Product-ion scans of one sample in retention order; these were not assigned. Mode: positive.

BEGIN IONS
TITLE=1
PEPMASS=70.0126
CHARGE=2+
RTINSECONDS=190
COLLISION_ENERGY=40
56.9651 100
63.2290 2
67.5100 45
76.5152 48
96.4498 3
END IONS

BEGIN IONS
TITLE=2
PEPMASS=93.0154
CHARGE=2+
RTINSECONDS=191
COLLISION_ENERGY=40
56.9652 100
57.0338 8
60.5015 5
60.9581 97
69.5066 52
75.0259 6
78.5117 48
80.6090 5
81.0145 5
84.9596 35
90.0199 6
91.0102 7
102.9704 7
130.9347 4
END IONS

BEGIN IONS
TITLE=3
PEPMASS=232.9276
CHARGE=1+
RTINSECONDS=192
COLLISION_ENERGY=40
56.9649 37
84.9595 100
108.0422 23
176.9376 45
END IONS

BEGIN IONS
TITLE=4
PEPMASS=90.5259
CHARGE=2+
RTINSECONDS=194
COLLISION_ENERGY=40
56.9651 100
58.5048 7
67.5100 41
76.5151 52
79.0179 8
85.5206 9
88.0232 13
END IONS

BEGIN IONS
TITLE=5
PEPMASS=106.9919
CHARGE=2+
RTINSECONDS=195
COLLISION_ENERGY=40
52.1023 3
56.9651 19
60.9580 11
60.9867 4
71.9295 4
75.0765 4
78.9972 6
79.0543 21
88.9525 33
97.0076 100
124.9734 3
125.0109 7
195.9680 3
204.3402 4
END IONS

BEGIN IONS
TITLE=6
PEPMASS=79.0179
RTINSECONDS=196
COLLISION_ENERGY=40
56.9651 100
58.5049 6
67.5100 38
76.5153 46
END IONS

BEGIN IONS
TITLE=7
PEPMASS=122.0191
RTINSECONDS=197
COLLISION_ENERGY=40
56.9651 28
61.0398 15
84.9597 100
85.9632 3
88.0231 7
95.0492 3
97.0076 20
102.9704 26
105.0032 9
122.0191 32
END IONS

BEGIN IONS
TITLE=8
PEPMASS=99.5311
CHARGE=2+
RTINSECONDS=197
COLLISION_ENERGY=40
56.9651 100
58.5049 8
67.5101 42
71.0492 5
72.0446 8
76.5151 64
77.0127 2
78.9970 5
79.0178 23
85.5204 17
88.0232 35
97.0078 17
97.0285 6
END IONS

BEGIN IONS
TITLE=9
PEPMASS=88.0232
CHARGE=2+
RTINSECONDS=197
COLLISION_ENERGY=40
56.9651 100
58.5049 6
60.0447 2
67.5100 38
76.5152 45
77.0131 2
79.0179 7
85.5205 8
88.0232 9
END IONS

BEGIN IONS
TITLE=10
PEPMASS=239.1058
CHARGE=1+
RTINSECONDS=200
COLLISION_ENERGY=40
67.4662 25
86.0963 100
115.4213 28
139.5927 27
END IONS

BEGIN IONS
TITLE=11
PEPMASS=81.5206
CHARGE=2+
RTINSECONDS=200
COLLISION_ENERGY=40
53.0390 2
56.9651 100
58.5049 2
60.9580 14
67.5100 35
69.5064 7
76.5151 54
78.5117 8
85.5207 9
97.0081 2
END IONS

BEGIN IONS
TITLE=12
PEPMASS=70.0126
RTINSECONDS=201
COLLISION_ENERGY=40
56.9651 100
58.5047 5
67.5100 38
END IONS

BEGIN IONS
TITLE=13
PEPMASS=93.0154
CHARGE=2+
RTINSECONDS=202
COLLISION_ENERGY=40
56.9652 100
57.0338 5
60.9581 81
69.5066 38
75.0260 9
78.5118 57
79.6253 5
81.0145 8
84.9598 39
87.5167 5
90.0198 5
91.0103 7
102.9704 9
184.7812 5
END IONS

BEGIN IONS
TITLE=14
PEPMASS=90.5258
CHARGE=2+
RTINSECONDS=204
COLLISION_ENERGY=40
56.9651 100
58.5049 6
67.5100 42
74.9754 2
76.5151 51
79.0179 7
85.5204 9
88.0232 12
END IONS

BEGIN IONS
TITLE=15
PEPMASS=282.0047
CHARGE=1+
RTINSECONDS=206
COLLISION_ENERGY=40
53.3009 75
59.4128 73
62.1542 76
82.6655 64
84.8217 70
91.0546 100
106.7880 70
111.5409 66
177.6776 65
203.6999 67
214.6181 69
254.0092 88
END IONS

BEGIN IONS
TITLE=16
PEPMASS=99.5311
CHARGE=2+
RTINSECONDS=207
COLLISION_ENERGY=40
56.9651 100
58.5049 6
67.5100 44
71.0494 4
72.0444 7
76.5151 64
77.0129 3
78.9970 5
79.0179 21
85.5206 15
86.0179 2
88.0232 34
97.0077 18
97.0285 4
END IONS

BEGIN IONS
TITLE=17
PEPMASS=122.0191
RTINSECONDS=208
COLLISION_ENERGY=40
56.9651 32
61.0398 11
78.9970 3
79.0177 9
84.9598 100
88.0232 13
95.0488 5
97.0078 16
99.0032 5
102.9704 29
105.0028 6
122.0192 36
END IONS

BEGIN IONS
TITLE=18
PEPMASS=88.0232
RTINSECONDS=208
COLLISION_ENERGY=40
56.9651 100
70.0652 3
79.0179 7
88.0231 7
END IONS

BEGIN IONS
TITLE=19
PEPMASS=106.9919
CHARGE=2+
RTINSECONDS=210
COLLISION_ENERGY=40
56.9651 12
60.9580 12
68.9523 6
78.9971 12
79.0545 22
80.0490 3
88.9525 26
88.9903 12
91.5238 3
97.0077 100
105.0900 3
124.9783 3
125.0115 11
201.1446 3
END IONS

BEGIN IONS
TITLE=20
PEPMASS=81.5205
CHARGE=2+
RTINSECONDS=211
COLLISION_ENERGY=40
53.0388 2
56.9651 100
58.5048 6
60.9580 17
67.5100 35
69.5067 6
76.5151 53
78.5117 6
85.5204 10
END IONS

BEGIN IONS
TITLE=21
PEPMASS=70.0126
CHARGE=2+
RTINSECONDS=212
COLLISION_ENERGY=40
56.9651 100
58.5049 3
61.4413 2
67.5100 38
76.5150 45
81.8734 3
126.5321 3
END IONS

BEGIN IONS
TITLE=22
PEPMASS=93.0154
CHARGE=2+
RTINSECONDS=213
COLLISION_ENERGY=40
56.9651 100
57.0338 10
60.9580 96
67.6494 4
69.5066 47
75.0264 8
78.5116 52
81.0147 6
84.9596 51
87.5169 11
90.0198 7
91.0103 6
97.1462 5
102.9705 5
END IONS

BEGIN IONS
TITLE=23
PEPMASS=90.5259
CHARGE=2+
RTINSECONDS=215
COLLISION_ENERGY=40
56.9651 100
58.5049 7
67.5100 46
74.9753 2
76.5151 56
79.0179 8
85.5204 9
88.0232 11
END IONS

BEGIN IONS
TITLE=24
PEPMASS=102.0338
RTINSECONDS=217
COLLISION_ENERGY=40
55.0546 3
56.9651 73
57.0340 2
60.0447 7
60.9579 3
61.0398 2
71.9522 2
79.0181 5
84.9597 100
85.0284 4
88.0232 7
91.0103 2
97.0078 2
END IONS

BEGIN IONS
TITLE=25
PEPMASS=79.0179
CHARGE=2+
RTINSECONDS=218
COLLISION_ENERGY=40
56.9651 100
58.5048 5
67.5100 35
76.5151 48
85.5206 7
88.0232 2
END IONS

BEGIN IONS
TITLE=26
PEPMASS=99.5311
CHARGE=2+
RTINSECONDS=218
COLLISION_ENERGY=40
55.0182 2
56.9651 100
58.5049 7
67.5100 41
71.0490 5
72.0444 6
76.5151 56
78.9972 2
79.0177 27
85.5204 14
88.0231 30
97.0077 19
97.0285 3
END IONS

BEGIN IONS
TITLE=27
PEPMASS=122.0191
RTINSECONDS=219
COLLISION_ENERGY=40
56.9651 25
61.0399 14
84.9597 100
95.0491 3
97.0077 16
102.9701 28
105.0031 5
122.0192 29
END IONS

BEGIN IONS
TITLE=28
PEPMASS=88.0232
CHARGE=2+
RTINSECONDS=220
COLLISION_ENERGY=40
56.9651 100
58.5048 6
67.5100 41
70.0652 3
74.9754 2
76.5152 47
77.0132 3
79.0179 8
85.5205 11
88.0231 10
END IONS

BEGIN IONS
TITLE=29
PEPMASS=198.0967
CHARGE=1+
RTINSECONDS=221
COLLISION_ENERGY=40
67.9317 17
72.9420 19
82.8926 17
84.9596 19
85.0284 19
113.0148 18
174.9849 100
END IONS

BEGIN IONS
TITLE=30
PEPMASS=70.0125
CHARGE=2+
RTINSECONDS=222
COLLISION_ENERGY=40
53.8876 2
56.9651 100
58.5047 6
67.5100 44
74.3722 2
76.5151 52
80.4633 2
85.5207 4
END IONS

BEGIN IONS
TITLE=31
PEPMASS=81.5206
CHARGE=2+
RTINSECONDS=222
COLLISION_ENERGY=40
56.9651 100
58.5046 6
60.9581 15
67.5100 40
69.5066 8
76.5151 52
78.5116 7
85.5204 7
97.0077 2
END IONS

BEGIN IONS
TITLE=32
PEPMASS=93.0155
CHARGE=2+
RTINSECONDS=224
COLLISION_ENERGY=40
51.1780 6
56.9651 100
57.0336 5
60.5021 5
60.9580 89
64.3221 4
69.5067 51
75.0262 17
78.5117 49
81.0147 4
84.9597 39
91.0107 5
102.9700 18
120.9813 7
END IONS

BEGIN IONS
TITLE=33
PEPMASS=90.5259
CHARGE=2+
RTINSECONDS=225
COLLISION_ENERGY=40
56.9651 100
58.5048 6
67.5100 41
76.5153 56
79.0179 8
85.5206 9
88.0232 9
END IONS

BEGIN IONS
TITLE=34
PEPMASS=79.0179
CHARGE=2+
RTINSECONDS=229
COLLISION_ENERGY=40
56.9651 100
58.5048 6
67.5100 35
76.5151 48
85.5204 9
88.0233 2
END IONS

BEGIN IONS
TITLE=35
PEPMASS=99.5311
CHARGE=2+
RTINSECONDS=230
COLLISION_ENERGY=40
56.9651 100
58.5048 6
67.5100 41
71.0492 7
72.0444 9
76.5151 63
77.0171 2
78.9970 4
79.0179 21
85.5206 15
86.0180 2
88.0231 39
97.0076 22
97.0286 4
END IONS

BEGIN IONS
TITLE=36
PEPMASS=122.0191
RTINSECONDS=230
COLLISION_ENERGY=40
56.9651 27
61.0399 15
78.9969 3
84.9597 100
85.9634 3
97.0077 19
99.0036 4
102.9704 26
105.0031 5
122.0191 36
END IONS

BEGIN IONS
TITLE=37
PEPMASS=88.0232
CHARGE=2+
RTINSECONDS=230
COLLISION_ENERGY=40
56.9651 100
58.5049 4
60.0448 2
67.5100 38
74.9756 2
76.5152 49
77.0171 2
79.0179 7
85.5205 10
86.0181 2
88.0233 9
END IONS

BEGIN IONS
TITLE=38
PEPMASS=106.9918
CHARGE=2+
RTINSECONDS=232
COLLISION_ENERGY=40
56.9650 17
60.9580 11
78.9970 11
79.0543 14
88.9529 31
88.9906 4
97.0077 100
102.1324 3
119.1441 3
124.0153 3
124.9733 3
125.0116 6
125.9609 5
150.8707 3
END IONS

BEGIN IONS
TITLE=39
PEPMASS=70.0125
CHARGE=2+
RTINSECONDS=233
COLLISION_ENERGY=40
55.3196 2
56.9651 100
57.3460 2
58.5049 3
67.5100 41
74.9754 3
76.5151 43
END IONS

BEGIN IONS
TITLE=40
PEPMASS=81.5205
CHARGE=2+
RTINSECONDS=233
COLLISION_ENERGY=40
56.9651 100
58.5047 5
60.9580 16
67.5100 41
69.5068 8
74.9754 2
76.5151 57
78.5117 8
85.5206 5
END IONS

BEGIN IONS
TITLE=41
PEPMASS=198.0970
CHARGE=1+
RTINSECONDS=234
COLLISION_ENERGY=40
68.3922 19
71.3792 20
80.3716 21
85.0282 36
167.4920 19
174.9848 100
END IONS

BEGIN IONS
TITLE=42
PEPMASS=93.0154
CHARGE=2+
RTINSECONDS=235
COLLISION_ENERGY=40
56.9651 100
57.0338 10
60.9580 85
69.5065 40
75.0260 10
76.5150 6
78.5118 48
81.0144 16
84.9598 40
87.5170 9
90.0198 8
91.0102 6
102.9700 5
153.8191 5
END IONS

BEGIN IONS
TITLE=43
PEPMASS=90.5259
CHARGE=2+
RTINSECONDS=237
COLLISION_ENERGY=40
56.9651 100
58.5049 6
67.5100 38
76.5151 55
79.0177 8
85.5204 9
88.0232 12
END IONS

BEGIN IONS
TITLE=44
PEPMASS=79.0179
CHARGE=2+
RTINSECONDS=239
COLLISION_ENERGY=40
56.9651 100
58.5048 5
67.5100 35
76.5151 46
85.5206 8
88.0232 3
END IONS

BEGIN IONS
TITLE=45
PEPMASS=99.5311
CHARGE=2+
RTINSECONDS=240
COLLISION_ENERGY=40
56.9651 100
58.5048 6
67.5100 40
71.0490 4
72.0443 9
76.5151 60
78.9970 4
79.0178 25
85.5204 16
88.0232 35
97.0078 22
97.0285 5
END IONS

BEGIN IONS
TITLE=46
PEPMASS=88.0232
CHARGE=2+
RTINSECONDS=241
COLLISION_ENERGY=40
56.9651 100
58.5048 6
67.5100 40
70.0653 2
74.9754 3
76.5152 52
77.0129 3
79.0179 7
85.5204 9
88.0231 11
END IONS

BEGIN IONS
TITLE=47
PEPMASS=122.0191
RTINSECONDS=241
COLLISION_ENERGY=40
56.9651 23
61.0398 13
84.9597 100
97.0077 15
99.0035 3
102.9704 28
105.0033 7
122.0191 37
END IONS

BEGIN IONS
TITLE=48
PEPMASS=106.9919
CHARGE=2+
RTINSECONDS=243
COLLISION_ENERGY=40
51.7884 3
56.9651 15
58.6275 3
60.9580 13
71.9293 4
78.9972 5
79.0543 16
84.0147 3
88.9526 28
97.0076 100
109.1922 3
124.7568 3
125.0116 7
125.0294 3
END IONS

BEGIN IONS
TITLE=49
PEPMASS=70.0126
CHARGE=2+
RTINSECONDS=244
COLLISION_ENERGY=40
56.9651 100
67.5100 49
75.8353 2
76.5151 54
109.1049 2
132.7444 2
136.9563 2
END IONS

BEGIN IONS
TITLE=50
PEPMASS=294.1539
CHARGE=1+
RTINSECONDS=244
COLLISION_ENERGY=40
95.9823 90
109.0681 94
132.1013 85
226.9241 97
232.2340 100
END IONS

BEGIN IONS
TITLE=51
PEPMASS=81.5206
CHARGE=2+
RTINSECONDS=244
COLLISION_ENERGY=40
53.0390 2
56.9651 100
58.5049 4
60.9580 15
67.5100 45
69.5067 7
76.5151 50
78.5117 9
79.0179 2
85.5206 6
97.0078 2
END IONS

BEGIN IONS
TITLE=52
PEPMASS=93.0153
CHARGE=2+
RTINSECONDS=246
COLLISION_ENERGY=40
56.9652 99
57.0338 9
60.9581 100
69.5067 39
75.0262 9
76.5153 8
78.5117 75
81.0003 5
84.9595 46
87.5170 19
90.0198 8
91.0103 8
102.9704 11
165.0813 5
END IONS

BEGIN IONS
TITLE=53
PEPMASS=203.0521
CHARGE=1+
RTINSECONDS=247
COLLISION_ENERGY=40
60.0444 25
72.9372 55
84.9595 100
90.9477 30
113.9635 23
116.9717 30
117.9796 33
131.9735 30
174.9850 86
184.9694 28
185.8313 22
203.0528 44
END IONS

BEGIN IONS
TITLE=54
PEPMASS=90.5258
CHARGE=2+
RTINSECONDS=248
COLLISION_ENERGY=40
56.9651 100
58.5048 7
67.5100 40
76.5151 52
79.0179 8
85.5204 9
88.0232 12
END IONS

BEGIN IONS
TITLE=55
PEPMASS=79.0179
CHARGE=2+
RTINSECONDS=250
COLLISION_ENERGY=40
56.9651 100
58.5049 5
67.5100 36
76.5151 49
85.5204 7
88.0231 3
97.0078 2
END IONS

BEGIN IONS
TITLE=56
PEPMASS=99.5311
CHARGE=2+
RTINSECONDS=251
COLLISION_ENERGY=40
56.9651 100
58.5048 9
67.5101 45
71.0492 7
72.0445 6
76.5151 58
77.0129 3
78.9970 4
79.0178 25
85.5204 13
86.0183 3
88.0232 31
97.0077 19
97.0285 3
END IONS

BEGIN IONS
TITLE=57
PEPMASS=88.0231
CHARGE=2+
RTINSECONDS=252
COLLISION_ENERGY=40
56.9651 100
58.5048 5
67.5100 34
70.0652 2
74.9753 3
76.5152 53
79.0179 6
85.5205 9
88.0233 9
END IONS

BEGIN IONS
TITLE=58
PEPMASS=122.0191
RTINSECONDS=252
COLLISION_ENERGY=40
56.9651 28
61.0398 13
78.9969 4
79.0177 4
84.9597 100
88.0230 8
97.0077 16
102.9704 24
105.0029 5
122.0190 27
END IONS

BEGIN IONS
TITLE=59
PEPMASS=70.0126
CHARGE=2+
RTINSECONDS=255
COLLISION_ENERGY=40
52.9501 3
56.9651 100
58.5049 3
67.5100 38
74.0290 2
74.9750 2
76.5151 45
85.5207 6
END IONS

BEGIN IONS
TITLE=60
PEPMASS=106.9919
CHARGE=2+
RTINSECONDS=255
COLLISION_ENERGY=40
56.9653 22
56.9677 3
60.9580 13
66.4378 3
78.9971 11
79.0542 23
88.9527 26
88.9905 4
92.0823 3
97.0077 100
104.4880 3
104.8186 3
121.7822 3
125.0115 7
END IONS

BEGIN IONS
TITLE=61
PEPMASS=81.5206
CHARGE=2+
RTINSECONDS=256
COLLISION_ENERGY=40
56.9651 100
58.5048 7
60.9580 14
67.5100 43
69.5066 7
76.5151 44
78.5116 7
85.5203 2
END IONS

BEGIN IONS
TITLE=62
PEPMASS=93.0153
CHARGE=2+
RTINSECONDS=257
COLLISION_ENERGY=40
56.9651 94
57.0338 11
59.8552 5
60.9580 100
67.5100 5
69.5065 44
75.0262 17
78.5118 56
84.9596 49
90.0192 5
91.0103 19
102.9703 6
120.9801 6
156.8359 4
END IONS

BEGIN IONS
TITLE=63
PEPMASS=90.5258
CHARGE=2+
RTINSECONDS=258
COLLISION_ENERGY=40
56.9651 100
58.5049 6
67.5100 41
76.5151 55
79.0177 9
85.5203 11
88.0231 13
END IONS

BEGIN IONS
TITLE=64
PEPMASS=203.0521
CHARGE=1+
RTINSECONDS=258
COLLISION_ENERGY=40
72.9372 100
84.0373 45
131.9746 97
144.1839 52
174.9849 68
184.9688 97
END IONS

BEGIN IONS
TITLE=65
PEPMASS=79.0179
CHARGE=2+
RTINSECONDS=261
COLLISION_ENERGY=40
56.9651 100
58.5048 5
67.5100 35
76.5153 46
85.5206 6
88.0231 2
END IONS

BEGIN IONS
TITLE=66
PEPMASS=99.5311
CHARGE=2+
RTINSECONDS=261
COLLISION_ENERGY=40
56.9651 100
58.5048 10
67.5100 40
71.0494 5
72.0444 8
76.5151 62
77.0127 4
78.9970 4
79.0180 23
85.5205 15
88.0231 29
97.0077 21
97.0285 4
END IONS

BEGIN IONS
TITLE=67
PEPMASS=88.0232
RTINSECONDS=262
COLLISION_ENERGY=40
56.9651 100
70.0652 3
77.0129 3
79.0178 4
88.0233 8
END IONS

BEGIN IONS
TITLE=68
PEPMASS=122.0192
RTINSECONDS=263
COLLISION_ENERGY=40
56.9651 20
61.0399 10
84.9597 100
85.9628 3
88.0231 4
97.0078 14
99.0035 3
102.9703 26
105.0031 7
122.0191 26
END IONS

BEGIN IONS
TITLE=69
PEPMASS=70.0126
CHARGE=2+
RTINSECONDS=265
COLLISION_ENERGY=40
56.9651 100
58.5049 3
67.5100 41
74.8244 2
76.5151 49
85.5207 4
END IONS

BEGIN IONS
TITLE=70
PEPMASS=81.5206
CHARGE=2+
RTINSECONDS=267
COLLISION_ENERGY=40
53.0388 5
56.9651 100
58.5049 4
60.9581 18
67.5101 41
69.5068 8
76.5151 57
78.5117 8
85.5205 8
97.0074 2
END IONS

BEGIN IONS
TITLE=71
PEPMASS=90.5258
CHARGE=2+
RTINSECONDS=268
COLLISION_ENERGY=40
56.9651 100
58.5048 5
67.5100 43
76.5151 51
79.0179 8
85.5206 9
88.0232 11
END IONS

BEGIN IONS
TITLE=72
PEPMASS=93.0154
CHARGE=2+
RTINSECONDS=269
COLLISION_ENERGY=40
56.9651 92
57.0337 6
59.9122 5
60.5019 7
60.9580 100
69.5067 35
75.0262 16
76.5155 6
78.5116 55
84.9598 42
90.0198 18
91.0103 6
102.9700 6
120.9809 5
END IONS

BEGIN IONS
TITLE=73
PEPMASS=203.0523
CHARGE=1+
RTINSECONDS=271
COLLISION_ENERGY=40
72.9370 100
84.9597 60
86.0960 57
90.9477 54
98.9976 40
102.9699 50
113.9634 51
116.9718 68
117.9798 43
131.9746 81
174.9851 87
184.9694 70
203.0525 56
END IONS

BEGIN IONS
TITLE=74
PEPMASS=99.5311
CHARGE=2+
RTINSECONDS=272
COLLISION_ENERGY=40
56.9651 100
58.5048 6
67.5100 43
71.0491 3
72.0444 8
76.5151 57
77.0127 4
79.0177 21
85.5206 17
86.0180 3
88.0232 38
97.0077 20
97.0285 5
END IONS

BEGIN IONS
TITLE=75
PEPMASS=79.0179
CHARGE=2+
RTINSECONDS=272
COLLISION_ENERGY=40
56.9651 100
58.5048 8
67.5100 42
76.5151 43
85.5205 6
END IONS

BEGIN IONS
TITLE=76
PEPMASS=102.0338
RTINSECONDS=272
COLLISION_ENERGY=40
55.0546 3
56.9651 62
60.0448 6
60.9580 2
71.9520 2
79.0179 5
84.9597 100
85.0284 3
88.0232 6
END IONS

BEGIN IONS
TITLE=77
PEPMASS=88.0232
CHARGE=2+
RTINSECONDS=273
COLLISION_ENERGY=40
56.9651 100
58.5048 4
67.5100 36
70.0653 3
76.5152 54
77.0129 3
79.0179 7
85.5205 11
88.0234 10
END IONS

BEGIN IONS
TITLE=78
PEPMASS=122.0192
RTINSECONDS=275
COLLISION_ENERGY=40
56.9651 36
61.0399 14
78.9969 3
79.0178 11
84.9597 100
88.0231 11
95.0494 4
97.0078 15
99.0030 3
102.9705 27
105.0031 7
122.0192 33
END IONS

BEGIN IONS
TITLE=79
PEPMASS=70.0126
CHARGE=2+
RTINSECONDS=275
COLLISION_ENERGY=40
56.9651 100
65.5842 2
67.5099 43
76.5153 52
79.0773 2
85.5207 4
87.2566 3
END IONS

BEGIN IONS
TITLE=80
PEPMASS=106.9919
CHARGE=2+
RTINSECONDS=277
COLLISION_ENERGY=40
56.9650 12
60.9580 13
68.1970 3
68.9521 3
78.9679 3
78.9973 12
79.0543 16
88.9527 31
88.9902 4
97.0077 100
124.9733 5
125.9609 4
128.1721 3
168.8717 3
END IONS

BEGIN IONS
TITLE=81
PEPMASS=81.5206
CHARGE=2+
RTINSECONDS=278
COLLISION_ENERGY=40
56.9651 100
58.5050 2
60.9579 16
67.5100 38
69.5066 4
76.5151 55
78.5116 8
85.5206 6
87.5168 5
END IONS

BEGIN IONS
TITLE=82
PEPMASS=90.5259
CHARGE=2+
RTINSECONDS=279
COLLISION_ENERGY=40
56.9651 100
58.5048 6
67.5100 40
76.5151 55
79.0179 9
85.5206 9
88.0232 13
END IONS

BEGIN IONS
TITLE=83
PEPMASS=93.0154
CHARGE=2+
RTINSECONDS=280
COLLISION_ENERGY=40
56.9651 99
57.0338 10
58.0290 5
59.9614 6
60.9580 100
67.5100 6
69.5066 61
75.0262 17
76.5153 8
78.5117 56
81.0006 7
84.9597 40
91.0102 10
105.1686 5
END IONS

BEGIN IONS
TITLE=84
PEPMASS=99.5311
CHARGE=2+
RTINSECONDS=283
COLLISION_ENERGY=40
56.9651 100
58.5049 9
67.5100 45
71.0494 5
72.0445 9
76.5151 63
78.9970 4
79.0179 24
85.5206 14
88.0231 33
97.0076 21
97.0286 5
END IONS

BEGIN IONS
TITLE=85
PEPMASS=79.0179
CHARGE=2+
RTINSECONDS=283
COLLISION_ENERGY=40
56.9651 100
58.5048 5
67.5100 43
76.5152 41
85.5205 6
END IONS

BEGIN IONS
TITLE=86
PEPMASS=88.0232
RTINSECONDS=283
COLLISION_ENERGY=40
56.9651 100
70.0654 3
74.9756 2
79.0179 7
86.0180 2
88.0234 7
END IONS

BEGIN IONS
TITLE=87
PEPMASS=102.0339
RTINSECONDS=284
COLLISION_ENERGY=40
55.0546 2
56.9651 64
60.0448 5
71.9520 3
79.0180 5
84.9597 100
85.0285 4
88.0232 4
END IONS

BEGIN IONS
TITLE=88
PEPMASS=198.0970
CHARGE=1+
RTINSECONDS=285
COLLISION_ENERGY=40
51.7277 26
54.0799 19
59.2584 19
63.2949 21
93.1599 24
99.6199 22
113.4924 25
174.9848 100
178.8654 22
END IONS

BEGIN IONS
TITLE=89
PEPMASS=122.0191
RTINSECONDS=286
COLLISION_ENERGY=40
56.9651 22
61.0399 9
84.9597 100
86.9926 3
97.0077 14
99.0032 2
102.9704 25
105.0034 5
122.0191 28
END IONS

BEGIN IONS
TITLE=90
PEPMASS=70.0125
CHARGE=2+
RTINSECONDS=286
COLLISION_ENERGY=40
51.3670 3
56.9651 100
58.5050 5
67.5100 40
76.5150 42
85.5206 12
END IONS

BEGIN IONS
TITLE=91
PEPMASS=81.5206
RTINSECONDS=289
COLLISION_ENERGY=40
53.0388 4
56.9651 100
60.9580 19
END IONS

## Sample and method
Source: Canis lupus familiaris
Acquired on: Thermo Q Exactive Orbitrap
Sample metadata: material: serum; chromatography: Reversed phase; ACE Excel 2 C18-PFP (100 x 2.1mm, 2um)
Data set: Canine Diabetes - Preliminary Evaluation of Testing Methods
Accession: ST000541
